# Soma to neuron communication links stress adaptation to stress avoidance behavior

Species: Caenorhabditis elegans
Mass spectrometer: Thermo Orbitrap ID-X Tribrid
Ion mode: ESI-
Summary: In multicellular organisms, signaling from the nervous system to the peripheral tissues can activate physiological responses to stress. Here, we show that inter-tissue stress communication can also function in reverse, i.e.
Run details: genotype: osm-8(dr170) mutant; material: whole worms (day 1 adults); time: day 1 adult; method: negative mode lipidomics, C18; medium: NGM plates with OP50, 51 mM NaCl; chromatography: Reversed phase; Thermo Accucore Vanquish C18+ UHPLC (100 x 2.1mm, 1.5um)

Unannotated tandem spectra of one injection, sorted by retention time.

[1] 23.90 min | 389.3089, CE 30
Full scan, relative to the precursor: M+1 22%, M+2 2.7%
59.014	100
143.991	5

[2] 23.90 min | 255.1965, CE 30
255.233	100
255.204	3

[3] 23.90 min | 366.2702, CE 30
121.029	100
119.948	57
203.033	49
284.268	45
102.999	17
141.017	16
366.268	15
249.267	13
61.988	13
283.268	13

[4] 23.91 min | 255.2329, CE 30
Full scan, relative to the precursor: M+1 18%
255.233	100
255.205	3
255.162	1
255.303	1
255.287	1

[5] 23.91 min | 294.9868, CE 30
59.014	100
66.082	90
267.005	82

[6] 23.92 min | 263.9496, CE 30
233.359	100
175.296	96
97.039	95
117.584	88
71.058	83

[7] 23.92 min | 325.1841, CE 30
325.183	100
59.014	41
270.970	29
286.105	26

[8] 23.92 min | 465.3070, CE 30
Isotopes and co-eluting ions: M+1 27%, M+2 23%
59.014	100
405.288	45
220.825	12
369.742	12

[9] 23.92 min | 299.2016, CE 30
299.202	100
59.014	60
217.003	60
121.029	23
126.152	17

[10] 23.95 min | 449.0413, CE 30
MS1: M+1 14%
203.033	100
121.030	50
141.017	24
349.326	14

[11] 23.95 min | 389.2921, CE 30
59.014	100
143.992	5

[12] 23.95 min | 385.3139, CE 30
385.314	100
59.014	81
131.019	74
139.007	68
369.291	65

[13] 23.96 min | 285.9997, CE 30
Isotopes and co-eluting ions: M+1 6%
59.014	100
122.033	23
225.980	12

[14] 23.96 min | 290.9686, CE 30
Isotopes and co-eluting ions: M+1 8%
61.988	100
59.014	15
127.001	13
273.209	4
136.958	4

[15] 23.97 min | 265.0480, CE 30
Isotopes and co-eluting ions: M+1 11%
121.029	100
67.494	9
56.395	8
87.467	8
77.345	8
260.036	7
81.633	7

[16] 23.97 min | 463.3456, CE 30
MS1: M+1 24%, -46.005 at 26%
283.264	100
59.014	26
61.988	18
403.308	13

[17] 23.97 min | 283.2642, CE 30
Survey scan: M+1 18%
283.264	100
283.347	1

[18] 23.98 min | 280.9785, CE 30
116.973	100
98.418	22

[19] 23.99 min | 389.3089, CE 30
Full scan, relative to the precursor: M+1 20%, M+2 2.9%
59.014	100
143.991	5

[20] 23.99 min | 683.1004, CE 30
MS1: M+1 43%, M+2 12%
91.855	100
95.297	92
76.879	88
97.408	85
74.780	82
106.118	80

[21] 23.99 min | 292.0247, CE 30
61.988	100
59.014	65
248.202	63
193.160	48
75.981	25
246.852	24
136.091	23
187.917	21

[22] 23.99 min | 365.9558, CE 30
283.264	100
119.947	27
284.269	20
59.014	12
61.988	9
283.301	8
201.825	6
275.160	6

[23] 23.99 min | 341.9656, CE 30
112.985	100
68.996	24
61.988	19
119.947	17
128.070	16
173.947	14
107.054	12

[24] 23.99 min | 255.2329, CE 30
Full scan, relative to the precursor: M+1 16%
255.233	100
255.205	3
255.304	1
255.162	1

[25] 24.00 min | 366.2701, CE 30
121.029	100
119.947	90
203.034	72
284.268	64
61.988	19

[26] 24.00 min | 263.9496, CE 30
88.687	100
129.965	93
206.644	89
61.260	88
52.447	82
50.769	81

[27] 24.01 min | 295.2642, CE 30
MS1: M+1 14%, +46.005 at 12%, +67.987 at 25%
295.266	100
59.014	40
53.013	24
120.944	23
126.058	23

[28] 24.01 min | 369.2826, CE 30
369.286	100
59.014	65
61.988	38
99.009	35
141.017	28
119.947	24
227.975	23
287.996	20
157.119	20
95.041	17

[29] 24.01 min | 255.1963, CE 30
106.873	100
106.882	88

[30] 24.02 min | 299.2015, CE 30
299.202	100
217.004	66
59.014	65
54.022	23
95.107	22

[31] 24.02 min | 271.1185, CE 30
271.118	100
240.242	85
211.870	84
54.070	64

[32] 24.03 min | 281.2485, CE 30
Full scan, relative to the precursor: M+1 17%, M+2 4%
281.249	100
116.972	7

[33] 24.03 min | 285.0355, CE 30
121.029	100
203.033	35
59.014	21
141.016	6
280.913	5
109.910	5

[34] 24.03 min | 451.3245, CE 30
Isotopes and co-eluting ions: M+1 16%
121.029	100
61.988	14
67.058	9
351.256	8
266.869	8
246.881	7

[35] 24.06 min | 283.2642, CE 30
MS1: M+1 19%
283.264	100
283.347	1

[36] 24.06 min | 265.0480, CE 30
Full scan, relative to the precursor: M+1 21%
121.029	100
150.373	10
70.487	8

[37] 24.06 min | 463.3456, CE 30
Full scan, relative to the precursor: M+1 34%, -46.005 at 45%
283.264	100
59.014	36
403.310	16
247.913	11

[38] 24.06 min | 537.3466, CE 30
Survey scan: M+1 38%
146.965	100
477.322	94
59.014	77
248.764	65
475.870	60
175.081	53
198.778	53

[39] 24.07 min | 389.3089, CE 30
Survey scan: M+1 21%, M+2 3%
59.014	100
143.991	5

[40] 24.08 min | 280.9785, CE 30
116.973	100
77.985	28
121.029	23

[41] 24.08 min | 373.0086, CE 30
61.988	100
127.001	34
141.017	32
143.991	29
59.014	21
354.865	15
127.847	14
316.352	14
305.367	13

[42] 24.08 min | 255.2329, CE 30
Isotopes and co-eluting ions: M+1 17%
255.233	100
255.204	3
255.304	1
255.162	1
255.287	1

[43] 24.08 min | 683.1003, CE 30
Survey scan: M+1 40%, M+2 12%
75.262	100
106.036	100
549.763	88
80.154	80
262.398	80
181.100	80

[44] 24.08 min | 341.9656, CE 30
112.986	100
68.996	16
260.450	15
123.724	14
79.865	14
117.611	12
216.862	12

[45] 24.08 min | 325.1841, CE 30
325.185	100
61.988	30
66.347	28
241.378	27
101.386	27
180.975	27
56.504	27
52.187	27
227.378	26
109.622	25

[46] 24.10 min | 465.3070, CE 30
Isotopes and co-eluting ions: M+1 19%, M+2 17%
59.014	100
405.288	36
68.879	12
220.931	11

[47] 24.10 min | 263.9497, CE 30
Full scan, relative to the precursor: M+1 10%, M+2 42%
103.454	100
133.253	87
105.972	81

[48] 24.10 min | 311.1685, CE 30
311.169	100
223.208	92
267.197	58
83.025	43
61.988	42
146.967	37
126.053	33
85.970	30
65.016	28

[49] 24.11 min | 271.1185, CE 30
271.120	100
60.024	75
268.309	66
94.897	62
198.997	57

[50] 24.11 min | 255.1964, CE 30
255.233	100
255.163	1

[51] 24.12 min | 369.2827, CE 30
369.282	100
59.014	73
99.009	55
61.988	54
146.966	36
141.017	34
119.947	27
108.008	21
154.847	20

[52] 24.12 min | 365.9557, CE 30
283.264	100
284.269	23
119.947	19
59.014	8
143.992	8
61.988	8
359.337	6
196.977	6

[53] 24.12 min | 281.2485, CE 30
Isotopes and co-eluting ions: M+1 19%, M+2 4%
281.249	100
116.972	7

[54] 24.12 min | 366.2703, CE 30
121.029	100
284.268	92
203.033	85
119.947	60
61.989	23
94.063	18
234.892	17
98.013	15

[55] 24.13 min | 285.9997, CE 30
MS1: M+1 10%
59.014	100
121.030	22
183.968	12
81.910	12

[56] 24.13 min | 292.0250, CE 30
61.988	100
248.201	52
59.014	44
193.160	30
99.053	20
70.933	19
130.059	17

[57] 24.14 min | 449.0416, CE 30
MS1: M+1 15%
203.033	100
121.030	57
141.017	22
194.143	16

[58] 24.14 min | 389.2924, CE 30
59.014	100
143.992	5

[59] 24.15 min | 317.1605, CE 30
59.014	100
235.975	52
146.966	30
276.054	24
60.964	23
271.159	22
175.932	22
212.872	20

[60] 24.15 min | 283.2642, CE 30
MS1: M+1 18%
283.264	100
283.346	1

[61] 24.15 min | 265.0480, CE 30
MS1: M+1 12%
121.030	100
63.505	12
69.589	10
91.645	9
110.329	9

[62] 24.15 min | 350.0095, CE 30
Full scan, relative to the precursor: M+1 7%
121.030	100
59.014	70
347.716	24
300.870	23
61.988	22

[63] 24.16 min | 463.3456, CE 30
283.265	100
59.014	27
403.312	18
217.004	13

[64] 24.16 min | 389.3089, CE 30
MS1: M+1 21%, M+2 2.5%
59.014	100
143.991	5

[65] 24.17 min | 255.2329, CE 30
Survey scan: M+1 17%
255.233	100
255.204	3
255.162	1
255.303	1
255.287	1

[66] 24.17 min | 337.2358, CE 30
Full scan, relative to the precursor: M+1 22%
255.233	100
59.014	16
337.237	16
74.939	12
301.031	11

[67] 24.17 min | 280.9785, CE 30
116.972	100
113.923	24
236.043	23

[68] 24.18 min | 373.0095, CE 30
61.988	100
127.001	58
143.992	46
141.016	44
59.014	39
92.900	19

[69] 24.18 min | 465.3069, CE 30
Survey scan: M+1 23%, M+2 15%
59.014	100
405.285	42
61.988	18
80.970	14

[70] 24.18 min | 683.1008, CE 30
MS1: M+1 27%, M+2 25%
188.054	100
143.608	91

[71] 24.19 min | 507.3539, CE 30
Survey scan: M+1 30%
59.014	100
178.990	43
447.332	30
144.135	25

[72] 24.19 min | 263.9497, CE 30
67.430	100
119.966	99
171.475	95
147.930	90
55.948	89

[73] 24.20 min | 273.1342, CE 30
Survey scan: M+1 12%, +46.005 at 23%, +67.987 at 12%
273.136	100
199.198	66
120.153	66
100.941	65
173.207	63

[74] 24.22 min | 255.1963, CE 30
255.233	100
255.204	3

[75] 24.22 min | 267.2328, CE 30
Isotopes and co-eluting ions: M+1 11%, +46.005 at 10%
267.233	100
162.403	7

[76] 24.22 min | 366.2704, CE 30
121.029	100
119.947	63
284.269	56
203.033	45
335.666	18
141.017	16
61.988	15
50.911	14
143.993	14

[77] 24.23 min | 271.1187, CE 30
101.630	100
50.966	98
76.620	96
165.603	87
57.498	86
260.688	84

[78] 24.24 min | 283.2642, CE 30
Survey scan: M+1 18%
283.264	100
283.347	1
283.199	1
283.184	1
283.328	1

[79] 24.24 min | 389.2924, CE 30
59.014	100
143.992	5

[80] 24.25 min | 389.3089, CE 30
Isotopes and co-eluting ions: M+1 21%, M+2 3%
59.014	100
143.991	5

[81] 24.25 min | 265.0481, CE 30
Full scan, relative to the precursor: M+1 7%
121.029	100
110.943	12
253.809	11

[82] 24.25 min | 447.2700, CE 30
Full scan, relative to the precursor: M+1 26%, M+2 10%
283.265	100
365.268	79
119.948	60
141.017	57
59.014	38
255.011	26
312.061	26

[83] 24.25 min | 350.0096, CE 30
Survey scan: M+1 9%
121.029	100
59.014	36
87.567	21
107.812	19
343.145	18
52.207	18
58.418	18
105.776	18
337.479	17
146.349	17

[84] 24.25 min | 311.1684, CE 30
311.171	100
223.208	70
267.198	61
83.025	48
146.966	47
76.977	29
139.853	25

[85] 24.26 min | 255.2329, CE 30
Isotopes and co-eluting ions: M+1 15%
255.233	100
255.204	3
255.304	1
255.162	1

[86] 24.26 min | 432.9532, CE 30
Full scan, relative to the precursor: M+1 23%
244.976	100
59.014	28
215.624	24
70.794	24
56.531	24

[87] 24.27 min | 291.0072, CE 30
61.988	100
127.002	10
59.014	8
141.016	5
213.238	4
71.083	4

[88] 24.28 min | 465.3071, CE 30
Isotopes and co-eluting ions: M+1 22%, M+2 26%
59.014	100
405.289	40
225.825	12
75.911	11

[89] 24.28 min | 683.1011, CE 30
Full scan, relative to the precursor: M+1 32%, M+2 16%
166.778	100
92.576	90
86.175	82

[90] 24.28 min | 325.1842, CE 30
325.185	100
102.940	25

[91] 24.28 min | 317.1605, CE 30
59.014	100
235.974	44
234.977	29
146.967	26
56.057	25
191.986	20
145.169	19

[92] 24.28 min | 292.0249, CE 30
61.988	100
59.014	55
248.202	34
193.160	32
86.024	22
259.292	20
289.939	20

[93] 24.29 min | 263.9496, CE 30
185.609	100
178.255	93
125.645	84

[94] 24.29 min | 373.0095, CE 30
61.988	100
143.992	50
127.001	45
141.017	34
59.014	29
336.794	17

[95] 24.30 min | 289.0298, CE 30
59.014	100
228.974	14
60.017	10
204.975	10
61.988	6
186.965	6

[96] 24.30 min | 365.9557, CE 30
283.264	100
119.947	31
284.270	20
59.014	11
304.672	6
73.876	6
61.988	5
293.133	5
186.775	5

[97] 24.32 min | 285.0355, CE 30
121.029	100
203.033	36
59.014	21
141.016	9
250.054	5

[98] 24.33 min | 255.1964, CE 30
255.233	100
255.204	3

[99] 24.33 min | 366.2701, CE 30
119.947	100
121.029	98
284.268	96
203.032	74
59.014	22
141.018	19
366.275	18
100.997	16
247.148	15

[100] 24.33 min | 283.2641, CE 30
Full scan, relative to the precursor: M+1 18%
283.264	100
283.346	1
